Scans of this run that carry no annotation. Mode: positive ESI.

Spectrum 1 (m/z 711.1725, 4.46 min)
- 96.999/5%
- 105.043/3%
- 115.011/4%
- 119.020/3%
- 131.023/28%
- 132.026/4%
- 133.076/3%
- 143.062/4%
- 147.020/100%
- 148.024/13%
- 157.077/4%
- 183.096/4%
- 213.020/20%
- 227.053/7%
- 243.050/32%
- 370.982/3%
- 387.212/3%
- 399.236/4%
- 409.121/15%
- 410.124/3%
- 425.114/3%
- 431.109/4%
- 622.032/3%
- 651.427/4%
- 708.264/3%
- 708.403/4%
- 709.361/10%
- 709.472/28%

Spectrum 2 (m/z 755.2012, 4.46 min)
- 119.021/7%
- 131.023/38%
- 147.020/89%
- 148.023/10%
- 149.034/4%
- 157.078/4%
- 184.055/6%
- 213.021/16%
- 317.054/77%
- 318.060/7%
- 337.264/8%
- 357.198/5%
- 385.226/5%
- 387.208/7%
- 398.232/5%
- 409.119/9%
- 410.246/5%
- 415.252/5%
- 431.101/8%
- 445.247/5%
- 575.501/22%
- 665.438/16%
- 666.433/5%
- 693.473/8%
- 694.484/7%
- 751.486/23%
- 752.484/44%
- 753.498/100%

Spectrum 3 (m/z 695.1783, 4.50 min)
- 84.997/8%
- 115.011/19%
- 213.021/100%
- 214.025/10%
- 221.078/3%
- 409.121/45%
- 410.124/13%

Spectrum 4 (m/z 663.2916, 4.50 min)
- 98.954/3%
- 154.987/20%
- 173.000/4%
- 211.018/3%
- 229.029/6%
- 234.960/4%
- 247.042/3%
- 290.989/3%
- 337.263/100%
- 338.267/25%
- 339.270/4%

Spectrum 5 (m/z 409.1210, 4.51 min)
- 84.996/27%
- 87.014/13%
- 98.977/19%
- 107.056/6%
- 115.011/41%
- 121.071/4%
- 135.091/6%
- 147.021/6%
- 149.072/4%
- 159.093/4%
- 175.089/4%
- 193.082/3%
- 213.021/100%
- 214.023/7%
- 221.077/15%
- 231.063/6%
- 249.074/6%
- 257.025/3%
- 324.992/26%
- 325.999/4%
- 343.003/32%
- 344.008/8%
- 361.015/46%
- 362.018/11%
- 363.019/3%
- 379.026/64%
- 380.024/8%
- 409.118/8%

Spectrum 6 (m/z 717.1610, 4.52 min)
- 115.011/11%
- 147.019/3%
- 159.094/4%
- 177.034/5%
- 213.022/52%
- 214.024/7%
- 308.018/4%
- 309.026/13%
- 310.026/3%
- 337.265/9%
- 361.009/4%
- 362.922/5%
- 396.952/6%
- 409.120/28%
- 410.121/8%
- 431.104/100%
- 432.108/34%
- 433.109/5%
- 471.152/4%
- 575.502/5%
- 576.511/4%
- 714.392/3%
- 715.222/4%
- 715.415/4%
- 717.159/20%

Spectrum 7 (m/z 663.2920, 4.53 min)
- 98.954/4%
- 154.987/23%
- 172.999/5%
- 211.018/4%
- 229.030/7%
- 234.960/5%
- 247.042/3%
- 290.990/3%
- 337.263/100%
- 338.267/26%

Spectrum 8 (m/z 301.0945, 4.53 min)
- 119.021/4%
- 121.037/53%
- 133.039/4%
- 147.019/12%
- 151.986/4%
- 161.036/12%
- 167.011/100%
- 168.015/6%
- 181.029/32%
- 301.095/7%

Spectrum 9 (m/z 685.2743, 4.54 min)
- 119.057/6%
- 131.023/5%
- 133.059/5%
- 147.023/8%
- 176.971/23%
- 194.983/19%
- 251.012/6%
- 256.944/25%
- 269.025/25%
- 274.263/6%
- 274.955/5%
- 287.043/9%
- 330.983/22%
- 337.262/55%
- 338.266/15%
- 348.997/77%
- 423.038/12%
- 437.187/72%
- 438.193/21%
- 439.212/13%
- 457.226/7%
- 513.256/5%
- 531.267/21%
- 532.273/7%
- 593.227/7%
- 667.269/9%
- 683.439/10%
- 685.274/100%

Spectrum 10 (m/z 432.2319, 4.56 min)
- 91.024/4%
- 107.057/24%
- 111.016/4%
- 119.058/100%
- 120.062/11%
- 129.028/6%
- 133.039/3%
- 135.055/63%
- 136.058/6%
- 147.041/3%

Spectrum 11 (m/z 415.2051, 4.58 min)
- 91.023/4%
- 105.041/3%
- 107.057/14%
- 119.058/100%
- 120.062/8%
- 135.055/15%
- 147.020/5%
- 324.990/3%
- 361.015/4%

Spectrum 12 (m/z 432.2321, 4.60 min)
- 91.023/6%
- 95.056/7%
- 105.041/10%
- 107.057/19%
- 109.072/4%
- 110.043/5%
- 111.016/10%
- 117.042/4%
- 119.058/100%
- 120.062/12%
- 121.074/4%
- 122.069/6%
- 123.031/6%
- 129.029/5%
- 133.080/6%
- 135.055/62%
- 135.091/5%
- 136.058/11%
- 143.059/10%
- 145.077/12%
- 147.020/5%
- 171.094/9%
- 173.110/8%
- 175.091/5%
- 184.053/6%
- 353.200/6%
- 369.225/6%
- 430.261/5%

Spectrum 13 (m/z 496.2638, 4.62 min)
- 88.008/6%
- 95.054/6%
- 105.041/9%
- 107.057/7%
- 109.073/13%
- 119.058/8%
- 120.938/7%
- 121.075/9%
- 123.090/6%
- 133.074/7%
- 135.090/6%
- 147.093/11%
- 159.094/9%
- 161.111/7%
- 167.958/7%
- 171.095/7%
- 173.002/5%
- 184.051/22%
- 194.983/100%
- 237.205/8%
- 306.268/75%
- 307.270/13%
- 311.246/72%
- 312.250/16%
- 437.204/8%
- 437.268/8%
- 455.212/32%
- 456.216/7%

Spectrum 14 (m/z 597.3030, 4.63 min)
- 81.038/3%
- 95.055/5%
- 98.954/6%
- 109.072/3%
- 154.987/14%
- 172.999/4%
- 261.022/5%
- 263.222/7%
- 335.063/4%
- 337.263/100%
- 338.267/25%

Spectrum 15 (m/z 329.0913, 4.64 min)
- 286.070/29%
- 287.075/5%
- 314.067/100%
- 315.070/16%
- 329.091/95%

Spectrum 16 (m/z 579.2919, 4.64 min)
- 81.037/6%
- 93.040/4%
- 95.055/10%
- 98.955/18%
- 107.057/4%
- 109.072/9%
- 114.027/9%
- 123.091/4%
- 133.076/4%
- 135.091/5%
- 147.092/6%
- 149.108/5%
- 151.125/4%
- 154.987/100%
- 155.990/6%
- 156.043/7%
- 161.110/5%
- 163.126/4%
- 174.055/52%
- 175.126/4%
- 243.010/4%
- 245.210/15%
- 263.222/26%
- 264.226/4%
- 311.247/21%
- 317.052/7%
- 337.263/46%
- 338.266/13%

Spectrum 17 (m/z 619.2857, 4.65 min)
- 176.971/12%
- 194.983/4%
- 203.034/10%
- 264.994/27%
- 283.006/74%
- 284.010/5%
- 337.263/47%
- 338.267/15%
- 339.270/6%
- 357.046/7%
- 377.259/6%
- 378.259/2%
- 393.964/4%
- 413.972/3%
- 439.216/47%
- 440.219/12%
- 455.984/3%
- 457.228/19%
- 458.231/6%
- 473.191/4%
- 475.990/4%
- 477.986/8%
- 540.004/20%
- 558.016/5%
- 601.275/6%
- 619.286/100%

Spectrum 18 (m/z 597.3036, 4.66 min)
- 81.038/3%
- 95.055/6%
- 98.954/7%
- 109.073/4%
- 123.090/3%
- 154.987/16%
- 172.999/5%
- 261.022/4%
- 263.222/7%
- 335.063/3%
- 337.263/100%
- 338.267/25%
- 339.269/3%

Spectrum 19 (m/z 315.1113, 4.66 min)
- 119.022/9%
- 147.020/39%
- 152.023/5%
- 195.046/100%
- 196.049/9%
- 298.071/8%
- 313.095/12%
- 315.110/19%

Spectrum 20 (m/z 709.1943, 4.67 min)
- 103.025/10%
- 131.023/100%
- 132.027/11%
- 149.036/7%
- 287.042/63%
- 288.046/11%

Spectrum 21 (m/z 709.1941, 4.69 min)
- 103.025/9%
- 131.023/100%
- 132.027/11%
- 149.036/10%
- 287.042/55%
- 288.045/10%

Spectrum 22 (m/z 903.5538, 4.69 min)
- 216.045/5%
- 280.250/7%
- 311.246/100%
- 312.250/21%
- 391.217/9%
- 434.261/29%
- 435.264/7%
- 452.272/99%
- 453.275/23%
- 454.277/4%

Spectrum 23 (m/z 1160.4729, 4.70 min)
- 103.025/3%
- 127.012/4%
- 131.023/97%
- 132.026/10%
- 149.035/45%
- 150.039/3%
- 216.045/5%
- 275.078/17%
- 280.250/7%
- 287.041/71%
- 288.045/12%
- 311.247/100%
- 312.250/19%
- 391.215/8%
- 423.137/14%
- 434.260/25%
- 435.264/6%
- 452.272/91%
- 453.275/20%
- 454.280/4%
- 709.193/5%

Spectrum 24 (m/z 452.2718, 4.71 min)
- 95.055/4%
- 97.071/3%
- 121.074/4%
- 135.092/4%
- 147.020/5%
- 154.987/5%
- 237.205/4%
- 280.250/16%
- 281.254/4%
- 311.246/100%
- 312.250/20%

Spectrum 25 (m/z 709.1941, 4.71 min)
- 96.998/3%
- 103.025/9%
- 131.023/100%
- 132.027/11%
- 149.036/16%
- 275.077/3%
- 287.042/52%
- 288.045/8%

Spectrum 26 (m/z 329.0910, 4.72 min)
- 149.035/8%
- 271.046/3%
- 283.048/4%
- 284.054/13%
- 285.062/33%
- 286.067/9%
- 296.055/23%
- 297.059/6%
- 299.044/7%
- 313.059/46%
- 314.066/100%
- 315.069/14%
- 329.091/63%

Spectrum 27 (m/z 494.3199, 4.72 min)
- 86.065/5%
- 104.078/24%
- 124.973/7%
- 184.053/100%
- 185.056/6%
- 311.246/5%
- 476.309/4%
- 494.320/14%

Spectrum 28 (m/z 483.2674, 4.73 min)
- 83.054/3%
- 93.039/4%
- 95.056/4%
- 97.072/4%
- 98.955/9%
- 104.077/12%
- 109.071/3%
- 119.058/3%
- 121.075/3%
- 124.972/5%
- 134.000/4%
- 135.091/6%
- 137.108/3%
- 145.077/4%
- 149.109/5%
- 154.988/12%
- 172.999/5%
- 184.053/61%
- 223.060/5%
- 237.206/4%
- 299.243/3%
- 311.246/100%
- 312.249/24%
- 364.277/8%
- 480.344/4%
- 481.284/4%
- 481.347/4%

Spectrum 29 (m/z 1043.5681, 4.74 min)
- 88.008/5%
- 106.021/10%
- 154.987/8%
- 172.999/5%
- 245.210/4%
- 260.038/5%
- 263.223/17%
- 264.225/3%
- 337.264/100%
- 338.267/21%
- 339.270/3%
- 350.260/8%
- 417.234/13%
- 504.269/21%
- 505.271/6%
- 522.280/55%
- 523.283/15%

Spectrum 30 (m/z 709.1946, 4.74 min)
- 103.025/10%
- 131.023/100%
- 132.027/12%
- 149.036/12%
- 287.042/46%
- 288.046/7%

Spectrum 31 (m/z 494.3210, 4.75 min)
- 86.029/5%
- 86.065/6%
- 104.078/21%
- 124.973/7%
- 184.053/100%
- 185.056/6%
- 311.246/11%
- 476.311/4%
- 494.319/13%

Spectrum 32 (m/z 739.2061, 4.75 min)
- 96.998/3%
- 103.025/8%
- 131.023/100%
- 132.027/10%
- 149.036/16%
- 275.078/3%
- 317.054/52%
- 318.058/9%

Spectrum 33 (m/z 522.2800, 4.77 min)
- 81.037/5%
- 88.008/8%
- 95.055/7%
- 98.954/9%
- 106.021/6%
- 107.056/3%
- 109.073/5%
- 121.074/3%
- 123.090/5%
- 133.075/4%
- 135.091/4%
- 147.093/4%
- 149.108/3%
- 154.987/15%
- 172.999/15%
- 184.053/54%
- 187.103/12%
- 245.210/4%
- 246.144/25%
- 263.222/11%
- 279.217/5%
- 337.263/100%
- 338.266/24%
- 339.270/4%
- 350.259/12%
- 473.196/3%

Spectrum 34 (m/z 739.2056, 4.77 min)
- 96.998/3%
- 103.025/7%
- 131.023/100%
- 132.026/10%
- 149.035/16%
- 317.054/53%
- 318.057/9%
- 337.263/5%

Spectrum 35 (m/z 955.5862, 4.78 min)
- 184.053/4%
- 337.264/100%
- 338.267/22%
- 478.288/13%
- 479.290/3%

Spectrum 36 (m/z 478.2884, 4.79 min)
- 81.038/4%
- 95.055/9%
- 104.078/8%
- 109.073/6%
- 119.057/4%
- 121.074/4%
- 133.076/4%
- 147.093/3%
- 184.053/16%
- 263.221/5%
- 306.267/7%
- 337.263/100%
- 338.266/24%
- 475.317/3%

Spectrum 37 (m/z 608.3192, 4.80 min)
- 114.027/15%
- 122.034/3%
- 128.044/6%
- 140.046/5%
- 146.057/5%
- 156.042/10%
- 158.058/12%
- 174.054/100%
- 175.058/9%
- 176.070/7%
- 192.067/4%
- 220.020/3%
- 337.263/42%
- 338.266/10%
- 538.290/4%
- 556.302/5%

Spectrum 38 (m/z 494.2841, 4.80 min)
- 86.028/100%
- 104.078/8%
- 121.074/3%
- 145.075/3%
- 157.077/3%
- 159.096/4%
- 173.111/3%
- 184.052/36%
- 311.246/18%
- 312.252/4%
- 337.263/15%
- 338.266/5%

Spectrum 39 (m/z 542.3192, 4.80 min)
- 86.065/10%
- 95.056/5%
- 104.077/4%
- 146.957/100%
- 147.960/4%
- 164.969/4%
- 184.052/17%
- 337.263/69%
- 338.266/18%
- 339.270/4%
- 359.248/8%
- 483.244/62%
- 484.245/17%
- 485.251/4%
- 542.319/23%

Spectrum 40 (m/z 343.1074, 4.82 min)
- 282.075/3%
- 285.063/9%
- 297.065/4%
- 298.071/14%
- 299.078/12%
- 309.065/8%
- 310.072/41%
- 311.075/6%
- 313.059/100%
- 314.063/18%
- 315.064/3%
- 327.076/24%
- 328.083/81%
- 329.087/14%
- 343.108/85%

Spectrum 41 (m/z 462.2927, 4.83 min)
- 81.038/3%
- 95.056/5%
- 108.975/5%
- 126.006/11%
- 133.075/3%
- 136.975/6%
- 154.985/3%
- 164.024/10%
- 165.009/11%
- 182.037/100%
- 183.040/6%
- 325.264/6%
- 337.263/28%
- 338.269/5%
- 444.284/7%
- 445.282/4%
- 459.323/5%

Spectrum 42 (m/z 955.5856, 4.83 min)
- 216.045/5%
- 263.223/4%
- 306.268/6%
- 337.264/91%
- 338.267/20%
- 417.235/5%
- 460.278/30%
- 461.281/8%
- 478.289/100%
- 479.292/31%
- 480.294/5%

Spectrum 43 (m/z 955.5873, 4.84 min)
- 216.046/5%
- 263.223/4%
- 306.268/6%
- 337.264/91%
- 338.267/20%
- 417.234/5%
- 460.278/26%
- 461.281/6%
- 478.289/100%
- 479.292/26%
- 480.295/4%

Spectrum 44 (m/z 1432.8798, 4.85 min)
- 337.264/8%
- 460.278/10%
- 478.289/100%
- 479.293/24%
- 480.296/4%
- 520.337/29%
- 521.342/10%
- 542.322/6%
- 955.584/3%
- 1039.681/4%
- 1040.689/3%

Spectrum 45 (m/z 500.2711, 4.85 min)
- 95.056/4%
- 109.072/5%
- 120.939/12%
- 145.975/3%
- 154.987/10%
- 168.057/5%
- 172.999/6%
- 194.984/17%
- 313.262/37%
- 314.268/8%
- 326.259/5%
- 337.265/34%
- 338.268/4%
- 377.265/5%
- 439.216/16%
- 440.221/5%
- 457.228/100%
- 458.233/23%
- 459.235/6%
- 473.194/7%
- 500.272/8%

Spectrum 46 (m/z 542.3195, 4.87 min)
- 86.065/6%
- 104.078/39%
- 146.958/19%
- 184.053/6%
- 337.264/13%
- 338.267/3%
- 483.244/100%
- 484.248/28%
- 485.251/4%
- 502.326/3%
- 542.319/15%

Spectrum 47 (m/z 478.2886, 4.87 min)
- 81.038/3%
- 95.055/4%
- 109.073/4%
- 123.091/3%
- 147.093/5%
- 154.987/4%
- 263.223/6%
- 306.267/19%
- 307.271/3%
- 308.283/6%
- 337.264/100%
- 338.268/25%
- 339.272/4%

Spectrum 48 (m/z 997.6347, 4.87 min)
- 104.078/12%
- 184.053/20%
- 502.325/5%
- 520.337/100%
- 521.341/27%
- 522.344/5%
- 542.320/5%

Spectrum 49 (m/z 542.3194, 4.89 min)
- 86.065/5%
- 104.078/31%
- 120.939/9%
- 146.957/15%
- 176.971/4%
- 184.052/12%
- 194.983/12%
- 206.000/7%
- 337.263/33%
- 338.267/10%
- 359.247/4%
- 377.258/6%
- 439.215/10%
- 455.182/4%
- 457.227/100%
- 458.230/27%
- 459.234/4%
- 473.193/13%
- 474.198/4%
- 483.244/72%
- 484.248/20%
- 485.252/4%
- 542.317/11%

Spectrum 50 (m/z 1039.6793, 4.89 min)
- 86.029/26%
- 104.078/10%
- 184.053/20%
- 337.264/12%
- 502.325/5%
- 520.337/100%
- 521.340/28%
- 522.343/6%

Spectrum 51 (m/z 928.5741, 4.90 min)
- 86.029/100%
- 87.032/5%
- 104.078/7%
- 159.094/4%
- 184.053/18%
- 337.263/36%
- 338.270/9%
- 457.227/9%
- 502.330/3%
- 520.337/53%
- 521.339/13%
- 522.343/4%
- 542.282/4%
- 558.252/4%
- 564.268/5%
- 926.629/3%

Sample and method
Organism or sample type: Bolbitius titubans
Acquired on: impact HD
Study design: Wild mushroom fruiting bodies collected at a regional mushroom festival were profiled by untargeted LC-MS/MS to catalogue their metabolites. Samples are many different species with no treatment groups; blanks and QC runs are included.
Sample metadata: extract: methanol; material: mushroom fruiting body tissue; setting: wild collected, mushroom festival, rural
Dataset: Mount Pisgah Mushrooms 2019 Samples
Tags: Mushrooms, Mount Pisgah
